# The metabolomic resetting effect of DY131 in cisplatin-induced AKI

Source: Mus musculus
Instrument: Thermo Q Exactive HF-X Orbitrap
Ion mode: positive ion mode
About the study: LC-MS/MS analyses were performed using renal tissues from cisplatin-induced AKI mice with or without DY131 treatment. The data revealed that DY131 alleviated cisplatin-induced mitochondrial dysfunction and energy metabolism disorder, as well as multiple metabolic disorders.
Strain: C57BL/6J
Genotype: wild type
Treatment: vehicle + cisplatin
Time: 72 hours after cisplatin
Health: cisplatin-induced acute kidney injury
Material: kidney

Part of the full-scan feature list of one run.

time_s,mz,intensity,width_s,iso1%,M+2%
249,198.1,8.2e4,8,-,-
249,103.1,5.1e4,11,-,-
250,332.2,2.4e5,4,-,-
250,167.0,8.6e4,27,-,-
250,133.1,3.2e4,14,-,-
250,217.0,1.8e4,6,-,-
251,81.0,4.2e4,28,-,-
251,328.2,3.8e4,31,-,-
251,536.2,2.6e4,20,-,-
251,215.1,2.3e4,10,-,-
252,88.0,3.2e5,9,-,-
252,162.1,3.1e5,15,-,-
252,174.0,2.7e5,5,-,-
252,190.0,1.9e5,4,-,-
252,925.5,7.1e4,4,-,-
252,599.5,5.4e4,4,-,-
252,927.5,4.9e4,4,-,-
252,107.1,4.3e4,9,-,-
252,419.3,2.6e4,21,-,-
252,337.2,2.3e4,8,-,-
252,213.1,2.2e4,18,-,-
252,311.1,2.2e4,8,-,-
253,142.1,4.0e5,26,-,-
253,131.1,1.2e5,4,-,-
253,185.0,5.0e4,24,-,-
253,119.0,3.6e4,16,-,-
253,135.0,3.0e4,9,-,-
254,188.1,1.2e5,6,-,-
254,253.1,8.3e4,8,-,-
254,784.6,6.9e4,7,-,-
254,257.1,4.7e4,7,-,-
254,273.0,4.5e4,6,-,-
254,251.0,3.0e4,9,-,-
254,834.6,2.4e4,7,-,-
254,272.1,1.9e4,15,-,-
255,514.3,8.0e4,4,-,-
255,271.1,4.0e4,9,-,-
255,285.0,3.2e4,11,-,-
255,309.2,3.2e4,14,-,-
256,280.0,1.4e5,4,-,-
256,295.1,5.4e4,10,-,-
256,225.2,2.9e4,13,-,-
256,183.1,2.8e4,19,-,-
257,298.1,3.7e5,44,-,-
257,396.2,2.4e5,4,-,-
257,226.2,1.7e5,7,-,-
257,83.1,1.7e5,10,-,-
257,268.1,1.2e5,9,-,-
257,265.1,4.2e4,18,-,-
257,135.6,3.4e4,8,-,-
258,255.0,9.3e4,4,-,-
258,277.0,5.2e4,4,-,-
258,233.1,3.8e4,8,-,-
258,434.2,3.7e4,4,-,-
258,231.1,2.4e4,6,-,-
258,339.0,1.8e4,7,-,-
259,182.0,1.4e5,23,-,-
259,157.1,1.3e5,24,-,-
259,212.1,9.6e4,5,-,-
259,234.1,6.3e4,6,-,-
260,184.1,2.6e5,6,-,-
260,159.0,1.2e5,32,-,-
260,295.1,6.9e4,6,-,-
260,218.1,5.7e4,4,-,-
260,176.1,4.6e4,5,-,-
260,121.1,3.0e4,7,-,-
261,259.1,1.2e5,6,-,-
261,570.3,7.9e4,4,-,-
261,310.2,4.2e4,25,-,-
261,109.1,3.0e4,8,-,-
261,355.1,3.0e5,5,-,-
261,143.1,1.2e5,19,-,-
261,263.1,1.1e5,6,-,-
261,299.1,3.9e4,25,-,-
262,232.1,1.2e5,4,-,-
262,167.0,1.0e5,13,-,-
262,288.2,7.1e4,7,-,-
262,645.3,5.8e4,6,-,-
262,236.1,4.5e4,15,-,-
263,303.1,2.2e5,8,-,-
263,385.3,2.0e5,6,26,-
263,103.1,5.1e4,11,-,-
263,201.0,3.5e4,21,-,-
264,621.3,3.9e5,5,34,-
264,603.3,1.6e5,5,28,-
264,154.1,1.3e5,6,-,-
264,643.3,1.1e5,5,-,-
264,117.1,7.2e4,17,-,-
264,308.0,1.4e4,6,-,-
265,258.1,3.5e5,4,-,-
265,254.1,3.4e5,8,11,-
265,638.3,1.4e5,5,-,-
265,270.1,1.1e5,6,-,-
265,187.1,6.0e4,25,-,-
265,91.1,3.3e4,22,-,-
266,196.0,3.9e5,32,-,-
266,159.1,2.9e5,7,-,-
266,226.2,1.6e5,9,-,-
266,108.1,1.2e5,26,-,-
266,235.0,4.2e4,18,-,-
